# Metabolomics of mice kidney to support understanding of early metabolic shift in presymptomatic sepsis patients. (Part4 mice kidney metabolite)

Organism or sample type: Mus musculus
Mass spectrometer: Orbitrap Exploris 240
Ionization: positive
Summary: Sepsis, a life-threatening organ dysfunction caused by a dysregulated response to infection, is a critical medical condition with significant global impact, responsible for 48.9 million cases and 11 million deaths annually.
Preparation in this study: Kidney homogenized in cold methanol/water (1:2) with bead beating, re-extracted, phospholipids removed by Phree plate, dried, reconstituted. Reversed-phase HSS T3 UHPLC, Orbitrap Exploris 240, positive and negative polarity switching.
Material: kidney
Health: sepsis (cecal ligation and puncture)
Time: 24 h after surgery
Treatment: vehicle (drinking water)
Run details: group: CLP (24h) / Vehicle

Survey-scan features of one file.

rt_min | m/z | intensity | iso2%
6.42 | 513.278 | 6.6e5 | -
6.42 | 827.186 | 6.4e5 | -
6.42 | 336.192 | 6.3e5 | -
6.42 | 688.867 | 5.4e5 | -
6.42 | 731.402 | 4.9e5 | -
6.44 | 410.258 | 2.3e6 | -
6.44 | 464.287 | 2.1e6 | -
6.44 | 487.279 | 1.2e6 | -
6.44 | 396.740 | 1.1e6 | -
6.44 | 517.315 | 1.1e6 | -
6.44 | 473.251 | 8.4e5 | -
6.44 | 408.709 | 8.1e5 | -
6.44 | 402.234 | 8.1e5 | -
6.44 | 494.261 | 6.7e5 | -
6.44 | 407.230 | 6.5e5 | -
6.44 | 524.598 | 6.5e5 | -
6.44 | 417.268 | 5.9e5 | -
6.44 | 703.379 | 5.5e5 | -
6.44 | 771.212 | 5.2e5 | -
6.44 | 393.250 | 4.9e5 | -
6.44 | 805.475 | 4.9e5 | -
6.44 | 690.441 | 4.8e5 | -
6.44 | 583.833 | 4.1e5 | -
6.44 | 691.865 | 3.9e5 | -
6.44 | 391.201 | 3.7e5 | -
6.44 | 786.396 | 3.3e5 | -
6.45 | 180.065 | 1.9e6 | -
6.45 | 105.033 | 1.9e6 | -
6.45 | 780.947 | 1.8e6 | -
6.45 | 213.160 | 1.8e6 | -
6.45 | 474.260 | 1.6e6 | -
6.45 | 474.511 | 1.5e6 | -
6.45 | 613.331 | 1.4e6 | -
6.45 | 672.010 | 1.3e6 | -
6.45 | 555.362 | 1.2e6 | -
6.45 | 701.912 | 1.0e6 | -
6.45 | 691.424 | 9.1e5 | -
6.45 | 602.341 | 7.7e5 | -
6.45 | 600.844 | 6.9e5 | -
6.45 | 619.865 | 6.5e5 | -
6.45 | 639.859 | 6.4e5 | -
6.45 | 736.076 | 5.9e5 | -
6.45 | 584.348 | 4.9e5 | -
6.45 | 948.015 | 4.7e5 | -
6.45 | 430.209 | 4.3e5 | -
6.45 | 653.866 | 3.7e5 | -
6.46 | 564.343 | 2.0e6 | -
6.46 | 272.089 | 1.3e6 | -
6.46 | 645.713 | 1.3e6 | -
6.46 | 528.292 | 1.2e6 | -
6.46 | 550.309 | 1.1e6 | -
6.46 | 557.324 | 1.0e6 | -
6.46 | 612.365 | 1.0e6 | -
6.46 | 531.806 | 8.7e5 | -
6.46 | 423.509 | 8.3e5 | -
6.46 | 598.803 | 8.3e5 | -
6.46 | 526.833 | 7.1e5 | -
6.46 | 797.744 | 6.9e5 | -
6.46 | 686.391 | 6.5e5 | -
6.46 | 285.192 | 5.9e5 | -
6.46 | 449.261 | 5.2e5 | -
6.46 | 684.369 | 4.4e5 | -
6.46 | 522.304 | 3.4e5 | -
6.47 | 458.587 | 2.4e6 | -
6.47 | 559.329 | 1.2e6 | -
6.47 | 706.385 | 1.2e6 | -
6.47 | 618.347 | 1.2e6 | -
6.47 | 391.237 | 1.0e6 | -
6.47 | 664.303 | 9.8e5 | -
6.47 | 467.772 | 8.9e5 | -
6.47 | 805.163 | 8.8e5 | -
6.47 | 316.223 | 8.8e5 | -
6.47 | 744.894 | 8.5e5 | -
6.47 | 740.431 | 8.5e5 | -
6.47 | 334.140 | 8.0e5 | -
6.47 | 472.277 | 7.6e5 | -
6.47 | 675.914 | 7.1e5 | -
6.47 | 750.185 | 6.7e5 | -
6.47 | 421.256 | 6.4e5 | -
6.47 | 583.377 | 6.1e5 | -
6.47 | 694.342 | 5.6e5 | -
6.47 | 347.172 | 5.6e5 | -
6.47 | 756.946 | 4.7e5 | -
6.47 | 525.974 | 4.5e5 | -
6.47 | 598.834 | 3.9e5 | -
6.48 | 658.360 | 2.2e6 | -
6.48 | 588.565 | 2.1e6 | -
6.48 | 588.314 | 1.5e6 | -
6.48 | 587.845 | 1.1e6 | -
6.48 | 678.110 | 1.0e6 | -
6.48 | 474.292 | 8.9e5 | -
6.48 | 359.229 | 8.3e5 | -
6.48 | 695.617 | 5.6e5 | -
6.48 | 749.984 | 5.0e5 | -
6.48 | 430.303 | 4.8e5 | -
6.48 | 783.093 | 4.7e5 | -
6.48 | 499.270 | 4.5e5 | -
6.48 | 381.211 | 3.4e5 | -
6.49 | 267.168 | 2.2e6 | -
6.49 | 86.096 | 1.7e6 | -
